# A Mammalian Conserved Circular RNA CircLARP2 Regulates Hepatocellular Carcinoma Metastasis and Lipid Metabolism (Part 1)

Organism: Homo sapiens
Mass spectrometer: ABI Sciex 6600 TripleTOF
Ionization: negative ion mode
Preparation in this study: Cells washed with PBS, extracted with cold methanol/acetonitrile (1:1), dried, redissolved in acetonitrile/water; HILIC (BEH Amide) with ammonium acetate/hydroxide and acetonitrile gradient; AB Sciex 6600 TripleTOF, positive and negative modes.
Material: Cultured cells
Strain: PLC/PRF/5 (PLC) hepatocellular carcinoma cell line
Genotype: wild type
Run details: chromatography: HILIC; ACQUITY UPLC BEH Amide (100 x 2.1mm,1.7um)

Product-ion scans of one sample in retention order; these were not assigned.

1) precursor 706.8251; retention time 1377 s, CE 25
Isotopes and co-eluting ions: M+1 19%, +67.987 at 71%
+++ (over 25%): m/z 304.9146,434.8748
++ (5 to 25%): m/z 112.9850,136.1636,174.9564,240.1770,304.9494,323.1933,548.5362,570.7859

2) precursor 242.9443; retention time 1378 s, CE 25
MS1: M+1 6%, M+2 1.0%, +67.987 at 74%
+++ (over 25%): m/z 146.9608,174.9560
+ (up to 5%): m/z 148.9565

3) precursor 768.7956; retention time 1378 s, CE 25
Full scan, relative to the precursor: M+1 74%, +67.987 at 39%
+++ (over 25%): m/z 112.9848,214.0089,301.9048,304.9159,434.8747,564.8333
++ (5 to 25%): m/z 97.9266,146.8553,174.9552,232.7678,258.2043,461.3071,515.3387,518.7123

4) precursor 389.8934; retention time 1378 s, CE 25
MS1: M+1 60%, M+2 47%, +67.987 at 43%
+++ (over 25%): m/z 174.9568,191.9471,214.0667,229.9513,258.1144,321.9061

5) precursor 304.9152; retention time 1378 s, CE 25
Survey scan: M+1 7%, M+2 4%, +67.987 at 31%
+++ (over 25%): m/z 174.9559
++ (5 to 25%): m/z 146.9608
+ (up to 5%): m/z 276.9200,304.9152

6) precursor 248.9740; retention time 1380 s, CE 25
+++ (over 25%): m/z 112.9849,180.9101,248.9740
++ (5 to 25%): m/z 198.9217
+ (up to 5%): m/z 136.9318,152.9169,180.9719,213.8857,220.9083

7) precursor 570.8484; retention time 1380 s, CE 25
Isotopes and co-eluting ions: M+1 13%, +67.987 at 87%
+++ (over 25%): m/z 174.9558,304.9150,434.8734
++ (5 to 25%): m/z 213.9893
+ (up to 5%): m/z 94.0031,100.8641,112.9846,255.8509,276.9196,366.8999

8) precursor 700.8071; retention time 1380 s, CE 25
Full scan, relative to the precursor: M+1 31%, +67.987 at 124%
+++ (over 25%): m/z 112.9851,174.9560,304.9156,434.8714
++ (5 to 25%): m/z 296.6796,384.6984,564.8364

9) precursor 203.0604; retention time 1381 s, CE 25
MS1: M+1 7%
+++ (over 25%): m/z 161.0129
++ (5 to 25%): m/z 114.9381,118.9657,158.9973,203.0603
+ (up to 5%): m/z 99.9254,115.9202,146.9607,150.8998,156.9996,158.9278,175.0648,201.0437

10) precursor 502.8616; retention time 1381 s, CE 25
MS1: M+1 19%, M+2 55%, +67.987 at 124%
+++ (over 25%): m/z 174.9560,304.9150
++ (5 to 25%): m/z 304.9542,434.8727
+ (up to 5%): m/z 95.0291,206.9211,346.3389,366.8944,443.2910,448.1832

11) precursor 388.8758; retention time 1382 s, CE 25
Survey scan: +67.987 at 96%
+++ (over 25%): m/z 174.9559
++ (5 to 25%): m/z 103.7267,104.6697,152.4772,252.9128,276.8967

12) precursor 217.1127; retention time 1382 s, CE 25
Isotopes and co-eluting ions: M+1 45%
+++ (over 25%): m/z 96.9593,146.9607,175.0650
++ (5 to 25%): m/z 87.0080,120.9539,127.8695,133.0178,148.9476,148.9577,156.8948,159.8598,170.8833,200.8795,217.1121

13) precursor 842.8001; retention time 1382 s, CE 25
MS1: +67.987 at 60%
+++ (over 25%): m/z 112.9848,213.8238,213.8470,301.9008,304.9151,434.8736
++ (5 to 25%): m/z 150.9453,333.1062

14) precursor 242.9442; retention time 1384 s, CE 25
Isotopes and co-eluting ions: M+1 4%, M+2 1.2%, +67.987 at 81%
+++ (over 25%): m/z 146.9608,174.9559
+ (up to 5%): m/z 148.9563

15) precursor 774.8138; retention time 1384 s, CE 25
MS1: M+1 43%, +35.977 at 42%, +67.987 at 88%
+++ (over 25%): m/z 112.9850,304.9151,434.8727,502.8599
++ (5 to 25%): m/z 102.9562,176.8290

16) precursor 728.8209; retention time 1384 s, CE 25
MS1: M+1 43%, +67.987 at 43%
+++ (over 25%): m/z 112.9845,174.9557,304.9164
++ (5 to 25%): m/z 118.0566,141.1037,167.9231,177.0867,296.1855,320.8831,402.2830

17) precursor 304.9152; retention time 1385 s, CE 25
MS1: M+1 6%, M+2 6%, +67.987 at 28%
+++ (over 25%): m/z 174.9559
++ (5 to 25%): m/z 146.9608
+ (up to 5%): m/z 248.9253,276.9206,304.9152

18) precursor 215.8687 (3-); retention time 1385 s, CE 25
+++ (over 25%): m/z 125.8726,157.8626
++ (5 to 25%): m/z 92.0155,152.3173,359.8722,373.0702

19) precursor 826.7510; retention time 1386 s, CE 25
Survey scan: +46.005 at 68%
+++ (over 25%): m/z 102.9562,112.9849,141.1756,213.7501,304.9120,350.7005,408.8732,469.0687,533.2863,538.8616,591.0534

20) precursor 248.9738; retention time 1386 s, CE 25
+++ (over 25%): m/z 112.9849,180.9103,248.9740
+ (up to 5%): m/z 136.9090,136.9320,152.9172,154.9729,180.9730,198.9215,220.9074

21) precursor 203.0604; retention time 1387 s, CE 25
+++ (over 25%): m/z 161.0130
++ (5 to 25%): m/z 114.9380,118.9657,158.9969,203.0603
+ (up to 5%): m/z 99.9251,115.9195,146.9606,156.9994,161.1549,175.0655,201.0450

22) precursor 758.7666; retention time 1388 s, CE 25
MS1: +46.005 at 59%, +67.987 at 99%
+++ (over 25%): m/z 112.9855,174.9567,226.9822,246.0349,304.9141,379.8141,418.8977,449.3286,554.8047,558.7735,602.8894,630.6195

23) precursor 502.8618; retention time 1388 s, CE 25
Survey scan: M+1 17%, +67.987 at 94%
+++ (over 25%): m/z 174.9560,304.9152
++ (5 to 25%): m/z 434.8738
+ (up to 5%): m/z 153.1786,366.8994

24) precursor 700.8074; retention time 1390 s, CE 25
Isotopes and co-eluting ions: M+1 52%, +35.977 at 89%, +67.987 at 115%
+++ (over 25%): m/z 112.9852,174.9563,304.9147,434.8744
++ (5 to 25%): m/z 105.9000,164.1809,216.9599,217.9463,560.5480

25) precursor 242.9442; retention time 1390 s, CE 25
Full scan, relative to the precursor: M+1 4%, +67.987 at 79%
+++ (over 25%): m/z 174.9559
++ (5 to 25%): m/z 146.9608
+ (up to 5%): m/z 148.9565

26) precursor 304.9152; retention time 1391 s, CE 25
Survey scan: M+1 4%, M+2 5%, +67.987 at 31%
+++ (over 25%): m/z 174.9559
++ (5 to 25%): m/z 146.9608
+ (up to 5%): m/z 248.9245,276.9206,304.9153

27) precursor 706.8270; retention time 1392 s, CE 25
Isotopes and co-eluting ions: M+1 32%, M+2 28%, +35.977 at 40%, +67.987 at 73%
+++ (over 25%): m/z 112.9854,304.9154,434.8763
++ (5 to 25%): m/z 102.9562,141.1655,165.1466,174.9562,210.8945,216.0910,216.1116,269.2115,278.9153,344.2057

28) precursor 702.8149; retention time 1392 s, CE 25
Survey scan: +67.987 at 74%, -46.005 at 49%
+++ (over 25%): m/z 102.9561,112.9850,170.8353,181.8548,256.2192,278.9160,294.8873,304.9148,337.0106,346.9034,414.8907
++ (5 to 25%): m/z 219.8184,227.0587

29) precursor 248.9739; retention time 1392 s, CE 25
+++ (over 25%): m/z 112.9850,180.9127,248.9740
+ (up to 5%): m/z 126.9041,136.9086,136.9317,152.9173,154.9728,180.9732,198.9214,220.9100

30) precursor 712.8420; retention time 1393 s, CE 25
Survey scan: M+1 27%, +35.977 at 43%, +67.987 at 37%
+++ (over 25%): m/z 304.9150
++ (5 to 25%): m/z 112.9849,146.9615,174.9562,215.1186,215.1398,288.9367,294.8810,372.9026,440.8313,440.8910

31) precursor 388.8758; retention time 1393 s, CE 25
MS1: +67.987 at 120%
+++ (over 25%): m/z 174.9560
++ (5 to 25%): m/z 252.9071,276.8966,301.9078

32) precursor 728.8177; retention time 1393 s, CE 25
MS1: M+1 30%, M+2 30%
+++ (over 25%): m/z 112.9847,174.9558,180.9721,217.0011,304.9151,311.3256,388.8949,422.2899

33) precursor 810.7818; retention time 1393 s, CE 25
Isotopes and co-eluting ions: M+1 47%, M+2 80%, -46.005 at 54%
+++ (over 25%): m/z 112.9850,126.8782,174.9557,232.1523,301.9028,408.8714,538.8290

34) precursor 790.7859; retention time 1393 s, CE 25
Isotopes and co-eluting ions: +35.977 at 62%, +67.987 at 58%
+++ (over 25%): m/z 112.9850,164.0574,174.9555,304.9149,376.0376,376.0961,450.8609,534.5511

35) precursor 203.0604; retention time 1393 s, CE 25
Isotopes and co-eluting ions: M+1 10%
+++ (over 25%): m/z 161.0130
++ (5 to 25%): m/z 114.9380,118.9655,203.0603
+ (up to 5%): m/z 116.9275,146.9613,156.9985,158.9972,175.0652,184.8763,201.0446

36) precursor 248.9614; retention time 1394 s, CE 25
+++ (over 25%): m/z 112.9849,180.9099
+ (up to 5%): m/z 78.9582,136.9091,136.9318,152.9169,154.9738,180.9730,198.9237,214.1824,220.9067

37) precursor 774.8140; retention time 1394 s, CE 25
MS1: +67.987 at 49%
+++ (over 25%): m/z 112.9852,213.7892,304.9143,434.8750,502.8665
++ (5 to 25%): m/z 88.9764,181.9082,200.0238,237.0441,661.6848,744.2126

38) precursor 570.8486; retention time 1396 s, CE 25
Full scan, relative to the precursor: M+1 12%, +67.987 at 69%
+++ (over 25%): m/z 174.9559,304.9151,434.8738
++ (5 to 25%): m/z 214.2454
+ (up to 5%): m/z 194.8249,427.6682,539.8827

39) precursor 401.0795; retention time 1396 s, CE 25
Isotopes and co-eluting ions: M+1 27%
+++ (over 25%): m/z 112.9853,174.9555,214.0925,248.9066,264.8739,264.9387,313.1004,331.1089,357.0912
++ (5 to 25%): m/z 270.8845,332.6572,366.0119

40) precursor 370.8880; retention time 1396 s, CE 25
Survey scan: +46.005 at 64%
+++ (over 25%): m/z 166.9240,174.9563,213.7654
++ (5 to 25%): m/z 234.9124,258.8910,301.9526,302.8462

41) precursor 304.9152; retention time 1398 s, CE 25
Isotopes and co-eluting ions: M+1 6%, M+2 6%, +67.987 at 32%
+++ (over 25%): m/z 174.9560
++ (5 to 25%): m/z 146.9608
+ (up to 5%): m/z 248.9254,276.9202,304.9149

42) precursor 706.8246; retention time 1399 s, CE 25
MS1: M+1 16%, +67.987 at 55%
+++ (over 25%): m/z 304.9156,434.8731
++ (5 to 25%): m/z 112.9849,174.9563,301.9073,431.7823,434.8107,434.9860,457.9086,464.4597

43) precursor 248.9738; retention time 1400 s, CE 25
+++ (over 25%): m/z 112.9849,180.9127,248.9740
+ (up to 5%): m/z 78.9580,136.9318,152.9175,154.9731,180.9724,198.9231,220.9079

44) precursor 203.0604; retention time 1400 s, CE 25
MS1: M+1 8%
+++ (over 25%): m/z 161.0130
++ (5 to 25%): m/z 114.9380,118.9655,158.9972,203.0605
+ (up to 5%): m/z 156.9991,175.0653,201.0446

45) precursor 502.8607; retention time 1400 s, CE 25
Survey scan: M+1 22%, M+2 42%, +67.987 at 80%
+++ (over 25%): m/z 174.9560,304.9149
++ (5 to 25%): m/z 434.8711
+ (up to 5%): m/z 146.9604,185.8758,278.9124,288.9362,419.2566

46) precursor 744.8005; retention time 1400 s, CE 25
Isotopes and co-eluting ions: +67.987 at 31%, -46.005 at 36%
+++ (over 25%): m/z 102.9564,112.9851,155.1049,174.9557,214.9126,281.2495,304.9177,338.0807,404.8665,446.8583,472.8486,720.4142

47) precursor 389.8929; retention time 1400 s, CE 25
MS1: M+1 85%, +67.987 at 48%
+++ (over 25%): m/z 174.9559,191.9465,321.9056

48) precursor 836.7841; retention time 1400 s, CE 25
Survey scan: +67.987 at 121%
+++ (over 25%): m/z 112.9848,160.8719,174.9579,189.9588,233.8480,304.9163,434.8725,496.8528,564.8331,631.3385,685.3430

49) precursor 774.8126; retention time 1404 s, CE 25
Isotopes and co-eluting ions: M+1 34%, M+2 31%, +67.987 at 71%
+++ (over 25%): m/z 112.9851,214.8475,304.9165,434.8747
++ (5 to 25%): m/z 131.0105,174.9568,348.1978,502.8639,575.8197,753.1568

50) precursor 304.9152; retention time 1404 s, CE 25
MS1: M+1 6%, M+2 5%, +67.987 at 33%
+++ (over 25%): m/z 174.9559
++ (5 to 25%): m/z 146.9608
+ (up to 5%): m/z 248.9244,276.9198,304.9152

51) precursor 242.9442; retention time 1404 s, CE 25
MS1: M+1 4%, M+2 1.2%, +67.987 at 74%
+++ (over 25%): m/z 146.9608,174.9559
+ (up to 5%): m/z 148.9563

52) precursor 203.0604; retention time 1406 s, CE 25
+++ (over 25%): m/z 161.0130
++ (5 to 25%): m/z 114.9381,118.9656,203.0603
+ (up to 5%): m/z 115.9202,146.9613,156.9992,158.9976,175.0651,184.8779,184.9509,189.0085,201.0451

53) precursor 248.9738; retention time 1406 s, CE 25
+++ (over 25%): m/z 112.9850,180.9125,248.9740
+ (up to 5%): m/z 136.9095,136.9319,152.9173,180.9726,198.9215,214.2505,220.9077

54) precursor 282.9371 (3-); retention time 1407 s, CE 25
+++ (over 25%): m/z 146.9608,213.7130,214.9494
++ (5 to 25%): m/z 126.9042,146.9823,152.9783,174.9556,254.8812,254.9119,264.9317,337.5941,369.5901,635.5576

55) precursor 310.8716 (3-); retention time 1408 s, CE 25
+++ (over 25%): m/z 174.9560
++ (5 to 25%): m/z 242.9441,282.8790
+ (up to 5%): m/z 146.9610,267.0307,310.8741

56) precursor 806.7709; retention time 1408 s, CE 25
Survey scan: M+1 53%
+++ (over 25%): m/z 112.9848,174.9555,304.9163,402.7278,655.6954

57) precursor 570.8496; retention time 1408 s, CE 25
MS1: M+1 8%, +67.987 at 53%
+++ (over 25%): m/z 174.9561,304.9153,434.8748
++ (5 to 25%): m/z 213.9809,366.9002
+ (up to 5%): m/z 92.8862,145.0068,203.2236,278.9143,288.9370,298.8839,301.9044,419.4955,439.9073

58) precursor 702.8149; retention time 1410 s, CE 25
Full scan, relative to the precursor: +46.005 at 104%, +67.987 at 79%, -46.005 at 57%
+++ (over 25%): m/z 102.9566,112.9847,174.9568,215.0220,219.2244,278.9167,294.8866,304.9148,375.9713,430.8681,457.2374,584.0068

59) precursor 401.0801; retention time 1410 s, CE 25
+++ (over 25%): m/z 112.9850,174.9563,196.8862,248.9029,264.8751,264.9392,313.0989,331.1098,357.0897

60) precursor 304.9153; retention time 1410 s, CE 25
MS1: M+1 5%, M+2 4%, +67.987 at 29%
+++ (over 25%): m/z 174.9560
++ (5 to 25%): m/z 146.9608
+ (up to 5%): m/z 248.9248,276.9201,304.9150

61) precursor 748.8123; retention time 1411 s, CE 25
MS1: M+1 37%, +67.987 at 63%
+++ (over 25%): m/z 112.9848,174.9566,278.9163,408.8743,476.8633
++ (5 to 25%): m/z 84.0120,166.9271,225.8710,252.1752,318.7166,418.8848,429.6791,646.2568,677.8118

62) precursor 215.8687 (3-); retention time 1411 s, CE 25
+++ (over 25%): m/z 125.8728,157.8626
++ (5 to 25%): m/z 87.2851,93.1018,95.5203,100.7898,109.4250,157.8489,182.2081,201.2794,225.5569,613.9256

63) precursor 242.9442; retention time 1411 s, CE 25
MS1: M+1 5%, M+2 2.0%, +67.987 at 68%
+++ (over 25%): m/z 146.9608,174.9560
+ (up to 5%): m/z 148.9563

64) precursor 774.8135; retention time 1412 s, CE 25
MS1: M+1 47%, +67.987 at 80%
+++ (over 25%): m/z 112.9850,304.9152,434.8752
++ (5 to 25%): m/z 94.0255,157.0640,174.9563,175.2249,540.7584,541.3488

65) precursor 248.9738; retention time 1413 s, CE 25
+++ (over 25%): m/z 112.9850,180.9126,248.9741
+ (up to 5%): m/z 136.9091,136.9317,152.9167,154.9733,180.9729,198.9211,220.9111

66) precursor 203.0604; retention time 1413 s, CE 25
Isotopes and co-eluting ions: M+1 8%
+++ (over 25%): m/z 161.0130
++ (5 to 25%): m/z 114.9379,118.9656,203.0603
+ (up to 5%): m/z 115.9201,134.9759,146.9608,156.9990,158.9975,175.0649,201.0447

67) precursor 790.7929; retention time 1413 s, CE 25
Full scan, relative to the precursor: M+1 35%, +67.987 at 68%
+++ (over 25%): m/z 112.9847,120.0611,174.9559,304.9149,450.8641
++ (5 to 25%): m/z 302.7549

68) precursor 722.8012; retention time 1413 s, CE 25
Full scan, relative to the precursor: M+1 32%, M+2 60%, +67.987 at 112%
+++ (over 25%): m/z 112.9848,215.1752,304.9161,450.8627
++ (5 to 25%): m/z 123.8588,174.9562,180.0212,474.8550,661.8336

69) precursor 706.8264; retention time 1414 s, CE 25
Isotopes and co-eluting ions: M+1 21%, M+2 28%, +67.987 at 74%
+++ (over 25%): m/z 304.9153,434.8751
++ (5 to 25%): m/z 112.9851,174.9563,189.1541,208.9403,383.9467,433.9750,502.8669

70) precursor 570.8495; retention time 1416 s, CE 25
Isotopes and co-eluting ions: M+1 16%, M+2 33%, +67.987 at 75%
+++ (over 25%): m/z 174.9559,304.9150,434.8735
++ (5 to 25%): m/z 214.2241,214.2440
+ (up to 5%): m/z 86.0555,101.0122,177.2057,359.3453,366.8953,377.1965

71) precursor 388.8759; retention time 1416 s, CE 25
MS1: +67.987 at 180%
+++ (over 25%): m/z 174.9557
++ (5 to 25%): m/z 217.9487,224.9835,252.9125,276.8972

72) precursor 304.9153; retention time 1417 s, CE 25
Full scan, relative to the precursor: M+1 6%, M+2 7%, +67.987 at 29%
+++ (over 25%): m/z 174.9559
++ (5 to 25%): m/z 146.9608
+ (up to 5%): m/z 248.9246,276.9201,304.9156

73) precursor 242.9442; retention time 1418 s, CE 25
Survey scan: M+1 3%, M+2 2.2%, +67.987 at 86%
+++ (over 25%): m/z 146.9608,174.9559
+ (up to 5%): m/z 148.9562

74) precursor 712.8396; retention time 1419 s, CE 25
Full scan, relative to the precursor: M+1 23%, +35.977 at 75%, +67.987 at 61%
+++ (over 25%): m/z 304.9149
++ (5 to 25%): m/z 80.9170,112.9849,174.9559,215.9401,301.2676,372.9032,440.8278,508.8221,535.0135

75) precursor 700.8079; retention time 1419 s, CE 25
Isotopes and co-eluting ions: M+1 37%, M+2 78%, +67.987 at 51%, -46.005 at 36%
+++ (over 25%): m/z 112.9850,174.9569,215.0651,304.9158,434.8758,564.8336
++ (5 to 25%): m/z 77.9367,102.9557,278.9173,368.2836,647.2551

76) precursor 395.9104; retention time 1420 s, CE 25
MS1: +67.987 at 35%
+++ (over 25%): m/z 191.9463
++ (5 to 25%): m/z 174.9561,196.8340,215.9035

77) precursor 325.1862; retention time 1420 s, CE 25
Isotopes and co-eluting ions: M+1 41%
+++ (over 25%): m/z 174.9558,189.0089,325.1850
++ (5 to 25%): m/z 108.9234,126.9040,144.9035,144.9426,144.9589,145.9408,146.9613,178.9482,217.9359,256.8622,296.8674

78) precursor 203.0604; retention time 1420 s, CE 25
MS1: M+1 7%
+++ (over 25%): m/z 161.0129
++ (5 to 25%): m/z 114.9378,118.9657,156.9994,158.9976,203.0604
+ (up to 5%): m/z 113.0603,115.9200,146.9606,175.0652,184.9513,201.0447

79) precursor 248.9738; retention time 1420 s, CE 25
+++ (over 25%): m/z 112.9849,180.9126,248.9740
++ (5 to 25%): m/z 180.9235
+ (up to 5%): m/z 136.9086,136.9322,152.9176,180.9733,198.9216,220.9093

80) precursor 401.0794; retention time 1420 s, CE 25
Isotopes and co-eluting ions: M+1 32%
+++ (over 25%): m/z 112.9850,174.9560,214.0993,248.9064,264.8762,264.9394,313.1013,331.1094,357.0876
++ (5 to 25%): m/z 166.1724,273.3186,333.0045

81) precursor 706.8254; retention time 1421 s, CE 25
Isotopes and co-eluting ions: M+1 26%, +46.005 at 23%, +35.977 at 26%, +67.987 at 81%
+++ (over 25%): m/z 112.9850,174.9563,213.7573,304.9155,434.8754
++ (5 to 25%): m/z 213.7787,502.8648

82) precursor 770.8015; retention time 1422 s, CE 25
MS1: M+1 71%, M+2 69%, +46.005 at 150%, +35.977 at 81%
+++ (over 25%): m/z 112.9851,174.9565,278.9191,304.9146,372.8395,384.0977,567.7653,570.4082,582.8610,628.7560,704.3105

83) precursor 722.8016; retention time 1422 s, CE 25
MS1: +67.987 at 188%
+++ (over 25%): m/z 112.9851,174.9557,213.8359,213.8571,301.9026,304.9157,382.8774,434.8740,450.8629
++ (5 to 25%): m/z 102.9563,518.8539,560.0557

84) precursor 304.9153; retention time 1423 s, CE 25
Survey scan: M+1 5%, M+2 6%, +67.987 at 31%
+++ (over 25%): m/z 174.9559
++ (5 to 25%): m/z 146.9608
+ (up to 5%): m/z 248.9246,276.9196,304.9150

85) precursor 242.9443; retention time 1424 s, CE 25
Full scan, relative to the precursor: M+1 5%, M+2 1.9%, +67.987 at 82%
+++ (over 25%): m/z 146.9608,174.9559
+ (up to 5%): m/z 148.9562

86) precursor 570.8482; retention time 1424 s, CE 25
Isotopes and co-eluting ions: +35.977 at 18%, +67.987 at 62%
+++ (over 25%): m/z 174.9558,304.9150,434.8748
++ (5 to 25%): m/z 214.8071
+ (up to 5%): m/z 112.9850,127.9395,301.9500,305.1381,534.7458

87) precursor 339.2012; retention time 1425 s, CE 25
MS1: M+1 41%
+++ (over 25%): m/z 339.2009
++ (5 to 25%): m/z 105.9198,134.9751,147.8146,158.9288,186.9287,282.3390,292.9103,301.9078

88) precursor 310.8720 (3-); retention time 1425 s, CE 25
+++ (over 25%): m/z 174.9560
++ (5 to 25%): m/z 242.9440,282.8793
+ (up to 5%): m/z 146.9609,267.0319,310.8744

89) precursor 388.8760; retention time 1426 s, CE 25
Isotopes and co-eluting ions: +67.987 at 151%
+++ (over 25%): m/z 174.9557
++ (5 to 25%): m/z 252.9114,276.8977,308.7507,320.8839,332.9750,340.9753

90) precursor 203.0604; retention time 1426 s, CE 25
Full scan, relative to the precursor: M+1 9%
+++ (over 25%): m/z 161.0130
++ (5 to 25%): m/z 114.9380,118.9659,203.0606
+ (up to 5%): m/z 146.9608,156.9557,156.9992,158.9975,175.0651,184.9499,201.0447

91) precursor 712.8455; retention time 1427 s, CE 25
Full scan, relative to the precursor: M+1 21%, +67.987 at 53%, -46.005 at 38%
+++ (over 25%): m/z 304.9149
++ (5 to 25%): m/z 84.9905,102.9562,112.9852,174.9562,238.7877,253.1797,344.2377,372.9040,440.8289,440.8956,481.8268,508.8176,537.5752
